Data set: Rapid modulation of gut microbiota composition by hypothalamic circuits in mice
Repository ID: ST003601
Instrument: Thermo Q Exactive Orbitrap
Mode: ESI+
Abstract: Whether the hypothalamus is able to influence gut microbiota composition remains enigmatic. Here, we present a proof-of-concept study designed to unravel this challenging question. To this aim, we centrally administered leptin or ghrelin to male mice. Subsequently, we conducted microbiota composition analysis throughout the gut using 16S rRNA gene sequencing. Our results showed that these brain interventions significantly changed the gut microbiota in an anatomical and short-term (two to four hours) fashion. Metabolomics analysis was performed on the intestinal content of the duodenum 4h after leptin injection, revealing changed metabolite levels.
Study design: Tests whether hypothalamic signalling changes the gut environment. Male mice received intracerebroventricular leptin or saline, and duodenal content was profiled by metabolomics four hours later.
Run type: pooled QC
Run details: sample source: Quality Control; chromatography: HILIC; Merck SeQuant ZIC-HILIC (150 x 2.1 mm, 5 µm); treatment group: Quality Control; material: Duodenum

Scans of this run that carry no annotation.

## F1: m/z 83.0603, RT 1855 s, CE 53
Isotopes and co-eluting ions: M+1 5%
- 83.061	100%
- 76.375	79%

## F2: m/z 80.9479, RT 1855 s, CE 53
- 72.962	2%
- 67.048	2%
- 67.029	2%
- 56.960	2%
- 54.034	100%
- 53.998	46%

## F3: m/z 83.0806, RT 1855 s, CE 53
- 78.597	42%
- 74.097	100%
- 68.037	42%
- 63.733	43%
- 62.417	44%
- 52.697	39%

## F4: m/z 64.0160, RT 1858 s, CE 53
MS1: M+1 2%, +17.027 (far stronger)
- 64.018	100%
- 60.523	67%
- 57.126	56%

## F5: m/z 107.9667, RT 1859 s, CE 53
- 92.006	100%
- 92.000	82%

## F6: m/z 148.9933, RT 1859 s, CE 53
- 121.039	100%
- 92.041	75%
- 72.044	73%
- 61.961	85%

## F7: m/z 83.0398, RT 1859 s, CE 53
- 81.423	100%
- 69.162	82%
- 56.614	89%
- 55.254	78%

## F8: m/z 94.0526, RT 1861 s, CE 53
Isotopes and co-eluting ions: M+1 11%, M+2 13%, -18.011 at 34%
- 94.053	64%
- 91.862	45%
- 71.099	40%
- 67.042	50%
- 61.090	40%
- 52.019	100%

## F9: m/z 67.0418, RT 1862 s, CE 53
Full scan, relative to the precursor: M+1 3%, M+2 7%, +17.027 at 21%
- 67.029	100%
- 66.034	74%

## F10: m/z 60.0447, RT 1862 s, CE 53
- 58.370	100%
- 51.836	84%

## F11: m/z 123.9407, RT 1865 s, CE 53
- 77.091	100%
- 66.923	38%
- 57.999	36%

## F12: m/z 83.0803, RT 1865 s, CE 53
- 61.895	100%
- 53.726	74%
